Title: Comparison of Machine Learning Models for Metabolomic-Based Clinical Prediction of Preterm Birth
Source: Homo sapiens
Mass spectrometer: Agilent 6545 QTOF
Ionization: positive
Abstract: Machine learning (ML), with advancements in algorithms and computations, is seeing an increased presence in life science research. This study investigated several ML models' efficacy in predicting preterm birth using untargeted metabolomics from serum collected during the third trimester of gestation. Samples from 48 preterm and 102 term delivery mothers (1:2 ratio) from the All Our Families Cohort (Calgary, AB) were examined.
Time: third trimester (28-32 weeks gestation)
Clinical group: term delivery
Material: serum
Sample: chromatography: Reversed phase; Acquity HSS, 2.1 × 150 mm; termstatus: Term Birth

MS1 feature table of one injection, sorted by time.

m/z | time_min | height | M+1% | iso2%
90.008 | 2.35 | 6.9e2 | - | -
155.068 | 2.35 | 5.2e2 | - | -
275.109 | 2.35 | 6.1e2 | - | -
139.963 | 2.35 | 3.9e2 | - | -
239.139 | 2.35 | 3.4e2 | - | -
164.032 | 2.36 | 1.1e3 | - | -
229.104 | 2.37 | 5.4e2 | - | -
69.994 | 2.37 | 4.2e2 | - | -
91.504 | 2.37 | 3.6e2 | - | -
100.111 | 2.37 | 3.1e2 | - | -
279.100 | 2.39 | 3.7e2 | - | -
178.010 | 2.39 | 3.6e2 | - | -
224.089 | 2.40 | 5.5e2 | - | -
215.089 | 2.41 | 5.4e2 | - | -
105.934 | 2.41 | 3.3e2 | - | -
115.961 | 2.41 | 3.2e2 | - | -
226.104 | 2.41 | 3.1e2 | - | -
202.144 | 2.41 | 6.9e2 | - | -
136.075 | 2.41 | 6.8e2 | - | -
306.150 | 2.42 | 8.6e2 | - | -
172.096 | 2.42 | 6.6e2 | - | -
111.091 | 2.42 | 9.1e2 | - | -
209.092 | 2.43 | 1.4e3 | - | -
163.034 | 2.44 | 1.8e3 | - | -
130.086 | 2.44 | 1.7e3 | - | -
227.186 | 2.44 | 1.0e3 | - | -
225.123 | 2.44 | 8.6e2 | - | -
243.083 | 2.44 | 1.2e3 | - | -
152.068 | 2.44 | 9.4e2 | - | -
192.065 | 2.44 | 3.3e2 | - | -
195.082 | 2.45 | 1.9e3 | - | -
201.073 | 2.45 | 8.4e2 | - | -
112.956 | 2.45 | 3.2e2 | - | -
169.047 | 2.47 | 1.8e3 | - | -
234.133 | 2.47 | 1.2e3 | - | -
168.063 | 2.47 | 8.7e2 | - | -
215.052 | 2.47 | 8.4e2 | - | -
164.920 | 2.48 | 4.1e2 | - | -
231.017 | 2.48 | 3.1e2 | - | -
188.000 | 2.50 | 3.2e2 | - | -
210.050 | 2.51 | 1.3e3 | - | -
77.039 | 2.51 | 1.0e3 | - | -
105.069 | 2.51 | 5.3e2 | - | -
107.049 | 2.51 | 2.0e3 | - | -
323.157 | 2.51 | 2.0e3 | 17 | -
102.046 | 2.51 | 4.8e2 | - | -
250.038 | 2.51 | 4.5e2 | - | -
167.067 | 2.51 | 3.8e2 | - | -
296.079 | 2.51 | 3.4e2 | - | -
91.054 | 2.52 | 1.2e3 | - | -
188.068 | 2.52 | 1.0e3 | - | -
175.107 | 2.52 | 6.4e2 | - | -
93.070 | 2.52 | 5.8e2 | - | -
149.059 | 2.52 | 2.0e3 | - | -
191.078 | 2.52 | 3.6e2 | - | -
161.019 | 2.53 | 4.4e2 | - | -
328.138 | 2.55 | 6.4e2 | - | -
98.059 | 2.55 | 5.0e2 | - | -
273.094 | 2.55 | 4.7e2 | - | -
283.165 | 2.55 | 4.5e2 | - | -
228.092 | 2.56 | 3.2e2 | - | -
106.004 | 2.56 | 4.2e2 | - | -
87.924 | 2.56 | 3.7e2 | - | -
142.939 | 2.57 | 3.4e2 | - | -
105.934 | 2.57 | 3.3e2 | - | -
189.043 | 2.58 | 1.9e3 | - | -
118.046 | 2.58 | 8.6e2 | - | -
217.105 | 2.58 | 3.9e2 | - | -
229.068 | 2.58 | 7.1e2 | - | -
222.127 | 2.58 | 5.0e2 | - | -
221.089 | 2.58 | 4.2e2 | - | -
228.969 | 2.58 | 3.3e2 | - | -
113.060 | 2.58 | 3.3e2 | - | -
185.079 | 2.59 | 1.4e3 | - | -
92.536 | 2.59 | 1.1e3 | - | -
87.080 | 2.60 | 7.3e2 | - | -
193.045 | 2.60 | 3.5e2 | - | -
224.089 | 2.61 | 7.3e2 | - | -
184.028 | 2.61 | 6.8e2 | - | -
199.058 | 2.62 | 1.8e3 | - | -
139.963 | 2.62 | 3.2e2 | - | -
158.002 | 2.62 | 1.3e3 | - | -
221.126 | 2.62 | 6.2e2 | - | -
211.057 | 2.62 | 3.9e2 | - | -
90.028 | 2.63 | 8.1e2 | - | -
173.080 | 2.63 | 7.7e2 | - | -
187.057 | 2.63 | 3.9e2 | - | -
158.118 | 2.65 | 7.1e2 | - | -
204.124 | 2.67 | 4.6e2 | - | -
94.504 | 2.67 | 3.3e2 | - | -
114.091 | 2.68 | 9.2e2 | - | -
106.041 | 2.68 | 3.9e2 | - | -
285.178 | 2.68 | 1.1e3 | - | -
90.091 | 2.69 | 1.7e3 | - | -
190.143 | 2.69 | 4.8e2 | - | -
125.071 | 2.69 | 1.1e3 | - | -
326.243 | 2.69 | 4.7e2 | - | -
156.089 | 2.69 | 3.8e2 | - | -
216.054 | 2.69 | 3.7e2 | - | -
170.081 | 2.72 | 6.2e2 | - | -
169.083 | 2.72 | 5.6e2 | - | -
186.074 | 2.73 | 7.3e2 | - | -
160.957 | 2.73 | 6.3e2 | - | -
187.094 | 2.73 | 7.6e2 | - | -
152.068 | 2.73 | 4.6e2 | - | -
228.969 | 2.74 | 3.2e2 | - | -
193.047 | 2.74 | 3.8e2 | - | -
142.939 | 2.75 | 3.3e2 | - | -
139.075 | 2.76 | 6.5e2 | - | -
217.104 | 2.76 | 5.3e2 | - | -
118.122 | 2.76 | 1.0e3 | - | -
195.063 | 2.77 | 4.8e2 | - | -
205.044 | 2.77 | 1.7e3 | - | -
146.041 | 2.77 | 3.4e2 | - | -
81.520 | 2.78 | 9.8e2 | - | -
120.531 | 2.78 | 4.4e2 | - | -
334.173 | 2.78 | 1.2e3 | - | -
184.066 | 2.78 | 9.9e2 | - | -
125.060 | 2.78 | 6.6e2 | - | -
194.118 | 2.78 | 4.9e2 | - | -
186.956 | 2.79 | 1.2e3 | - | -
164.068 | 2.79 | 8.7e2 | - | -
321.141 | 2.80 | 2.0e3 | 16 | -
299.159 | 2.81 | 9.9e2 | - | -
307.162 | 2.81 | 9.3e2 | - | -
169.064 | 2.81 | 4.1e2 | - | -
198.990 | 2.81 | 3.5e2 | - | -
185.042 | 2.81 | 5.7e2 | - | -
69.495 | 2.81 | 4.0e2 | - | -
184.040 | 2.82 | 2.0e3 | - | -
320.157 | 2.82 | 8.1e2 | - | -
216.123 | 2.82 | 6.5e2 | - | -
202.144 | 2.82 | 1.7e3 | - | -
128.951 | 2.82 | 1.3e3 | - | -
205.094 | 2.82 | 5.4e2 | - | -
67.996 | 2.82 | 3.3e2 | - | -
240.084 | 2.83 | 5.9e2 | - | -
224.127 | 2.83 | 3.7e2 | - | -
185.078 | 2.83 | 1.4e3 | - | -
147.052 | 2.85 | 8.5e2 | - | -
96.960 | 2.85 | 7.2e2 | - | -
91.504 | 2.85 | 4.7e2 | - | -
207.088 | 2.85 | 9.7e2 | - | -
224.089 | 2.85 | 8.4e2 | - | -
197.078 | 2.85 | 5.6e2 | - | -
221.089 | 2.85 | 3.8e2 | - | -
123.092 | 2.86 | 1.1e3 | - | -
130.065 | 2.86 | 4.9e2 | - | -
164.920 | 2.86 | 3.3e2 | - | -
171.063 | 2.87 | 1.9e3 | - | -
217.087 | 2.87 | 5.8e2 | - | -
182.079 | 2.87 | 4.6e2 | - | -
229.069 | 2.87 | 2.0e3 | - | -
437.310 | 2.87 | 3.6e2 | - | -
215.089 | 2.88 | 6.2e2 | - | -
167.067 | 2.88 | 1.8e3 | - | -
211.093 | 2.88 | 1.8e3 | - | -
319.138 | 2.88 | 3.8e2 | - | -
244.154 | 2.89 | 8.2e2 | - | -
342.155 | 2.89 | 5.0e2 | - | -
212.128 | 2.90 | 3.2e2 | - | -
302.147 | 2.90 | 1.0e3 | - | -
289.125 | 2.90 | 3.7e2 | - | -
88.509 | 2.91 | 5.0e2 | - | -
171.582 | 2.91 | 3.3e2 | - | -
225.073 | 2.92 | 4.1e2 | - | -
209.079 | 2.92 | 9.5e2 | - | -
243.083 | 2.93 | 1.7e3 | - | -
194.079 | 2.93 | 5.7e2 | - | -
117.039 | 2.94 | 1.8e3 | - | -
279.074 | 2.94 | 1.6e3 | - | -
122.097 | 2.94 | 4.1e2 | - | -
233.078 | 2.94 | 3.2e2 | - | -
219.053 | 2.95 | 1.2e3 | - | -
164.068 | 2.95 | 1.1e3 | - | -
107.541 | 2.95 | 4.0e2 | - | -
69.495 | 2.95 | 3.9e2 | - | -
87.028 | 2.95 | 3.8e2 | - | -
108.080 | 2.95 | 4.6e2 | - | -
126.091 | 2.96 | 3.9e2 | - | -
116.070 | 2.97 | 1.5e3 | - | -
181.047 | 2.97 | 1.1e3 | - | -
273.094 | 2.97 | 8.7e2 | - | -
155.068 | 2.97 | 4.8e2 | - | -
259.115 | 2.97 | 3.2e2 | - | -
188.032 | 2.97 | 4.8e2 | - | -
220.116 | 2.97 | 3.6e2 | - | -
125.107 | 2.98 | 1.5e3 | - | -
395.177 | 2.98 | 4.9e2 | - | -
206.139 | 2.98 | 6.8e2 | - | -
167.013 | 2.98 | 5.0e2 | - | -
242.100 | 2.98 | 4.7e2 | - | -
183.063 | 2.99 | 9.9e2 | - | -
176.068 | 2.99 | 3.8e2 | - | -
231.084 | 3.00 | 1.4e3 | - | -
437.311 | 3.00 | 9.5e2 | - | -
138.091 | 3.00 | 3.6e2 | - | -
245.099 | 3.00 | 1.6e3 | - | -
69.994 | 3.01 | 4.1e2 | - | -
121.520 | 3.01 | 3.2e2 | - | -
